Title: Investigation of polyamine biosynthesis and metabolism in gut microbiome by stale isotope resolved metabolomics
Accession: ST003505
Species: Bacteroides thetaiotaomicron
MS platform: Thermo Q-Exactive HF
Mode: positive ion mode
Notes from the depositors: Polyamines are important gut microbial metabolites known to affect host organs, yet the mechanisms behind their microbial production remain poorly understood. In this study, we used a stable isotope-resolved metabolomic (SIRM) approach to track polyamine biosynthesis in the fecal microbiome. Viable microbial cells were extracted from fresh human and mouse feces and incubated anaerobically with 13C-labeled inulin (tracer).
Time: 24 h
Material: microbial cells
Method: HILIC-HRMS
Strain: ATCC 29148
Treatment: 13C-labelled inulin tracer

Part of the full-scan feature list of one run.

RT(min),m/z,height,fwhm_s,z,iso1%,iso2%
4.21,315.166,1.0e6,12,-,-,-
4.21,312.166,8.3e5,15,-,-,-
4.21,316.150,5.4e5,9,-,-,-
4.21,445.241,3.8e5,7,-,-,-
4.21,474.256,3.7e5,13,-,-,-
4.21,269.124,3.7e5,20,-,-,-
4.21,217.064,3.0e5,8,-,-,-
4.21,487.251,2.7e5,8,-,-,-
4.22,227.103,1.2e6,23,-,-,-
4.22,276.144,1.1e6,10,-,-,-
4.22,166.093,1.0e6,9,-,-,-
4.22,381.187,9.9e5,10,-,-,-
4.22,215.103,9.7e5,11,-,-,-
4.22,190.086,9.2e5,13,-,-,-
4.22,229.064,9.1e5,9,-,-,-
4.22,360.212,9.0e5,9,-,-,-
4.22,343.161,4.4e5,5,-,-,-
4.22,374.203,4.0e5,10,-,-,-
4.22,453.209,3.4e5,7,-,-,-
4.22,370.191,3.4e5,13,-,-,-
4.22,390.176,2.7e5,5,-,-,-
4.23,429.234,7.8e5,14,-,-,-
4.23,576.302,5.6e5,9,-,-,-
4.23,403.218,4.1e5,17,-,-,-
4.23,538.250,4.0e5,12,-,-,-
4.23,550.250,3.6e5,9,-,-,-
4.23,342.177,2.7e5,13,-,-,-
4.25,345.176,5.0e5,24,-,-,-
4.26,230.048,1.1e6,10,-,-,-
4.26,366.166,9.7e5,12,-,-,-
4.26,229.040,6.9e5,10,-,-,-
4.26,446.224,5.6e5,12,-,-,-
4.26,330.060,4.8e5,10,-,-,-
4.26,612.298,4.0e5,15,-,-,-
4.26,402.198,3.0e5,13,-,-,-
4.28,355.161,4.8e5,14,-,-,-
4.28,433.229,4.3e5,12,-,-,-
4.28,272.124,3.3e5,16,-,-,-
4.29,201.087,3.0e6,10,1,8,-
4.29,303.166,1.9e6,14,-,-,-
4.29,369.188,1.8e6,16,-,-,-
4.29,472.240,1.4e6,12,-,-,-
4.29,373.171,1.1e6,18,1,17,-
4.29,604.297,8.0e5,13,1,38,-
4.29,293.113,7.0e5,15,-,-,-
4.29,346.197,6.6e5,17,-,-,-
4.29,292.129,5.7e5,15,-,-,-
4.29,408.197,5.2e5,16,-,-,-
4.29,417.198,2.7e5,19,-,-,-
4.30,543.277,4.0e5,19,-,-,-
4.30,132.066,2.8e5,22,-,-,-
4.32,301.129,1.3e6,16,1,25,-
4.32,390.198,7.7e5,14,-,-,-
4.32,333.176,6.0e5,16,-,-,-
4.32,312.130,4.6e5,10,-,-,-
4.32,233.133,4.4e5,10,-,-,-
4.32,337.160,4.3e5,16,-,-,-
4.32,292.150,3.0e5,16,-,-,-
4.33,262.140,1.2e6,17,-,-,-
4.33,582.287,7.3e5,16,-,-,-
4.33,248.113,7.2e5,17,-,-,-
4.33,239.103,6.9e5,14,-,-,-
4.33,392.181,6.8e5,20,-,-,-
4.33,374.688,5.2e5,16,-,-,-
4.33,185.098,3.6e5,11,-,-,-
4.33,364.161,3.4e5,16,-,-,-
4.33,113.035,3.2e5,10,-,-,-
4.34,445.193,3.8e5,14,-,-,-
4.35,319.140,6.3e5,18,-,-,-
4.35,278.113,3.4e5,11,-,-,-
4.36,165.938,5.0e5,10,-,-,-
4.36,358.197,4.0e5,17,-,-,-
4.40,86.097,3.3e6,7,-,-,-
4.40,230.102,3.0e6,16,1,11,-
4.40,231.097,1.4e6,15,-,-,-
4.40,253.129,1.1e6,21,-,-,-
4.40,150.058,9.9e5,27,-,-,-
4.40,257.113,4.6e5,17,-,-,-
4.40,102.055,4.5e5,15,-,-,-
4.40,245.132,4.3e5,22,-,-,-
4.40,499.215,3.5e5,12,-,-,-
4.40,225.098,3.2e5,19,-,-,-
4.40,454.193,2.9e5,13,-,-,-
4.40,317.134,2.7e5,18,-,-,-
4.41,455.212,1.1e6,27,-,-,-
4.41,319.161,7.1e5,12,-,-,-
4.41,274.140,7.0e5,26,-,-,-
4.41,219.097,5.7e5,16,-,-,-
4.41,283.129,4.6e5,18,-,-,-
4.41,255.109,4.3e5,23,-,-,-
4.41,413.191,4.0e5,12,-,-,-
4.41,260.096,3.8e5,15,-,-,-
4.41,192.106,2.8e5,20,-,-,-
4.42,166.208,5.4e5,5,-,-,-
4.43,183.077,4.7e5,16,-,-,-
4.44,144.065,1.4e6,19,1,10,-
4.44,162.095,6.0e5,31,-,-,-
4.44,700.350,3.8e5,16,-,-,-
4.44,166.232,3.3e5,8,-,-,-
4.45,198.087,1.6e6,19,1,10,-
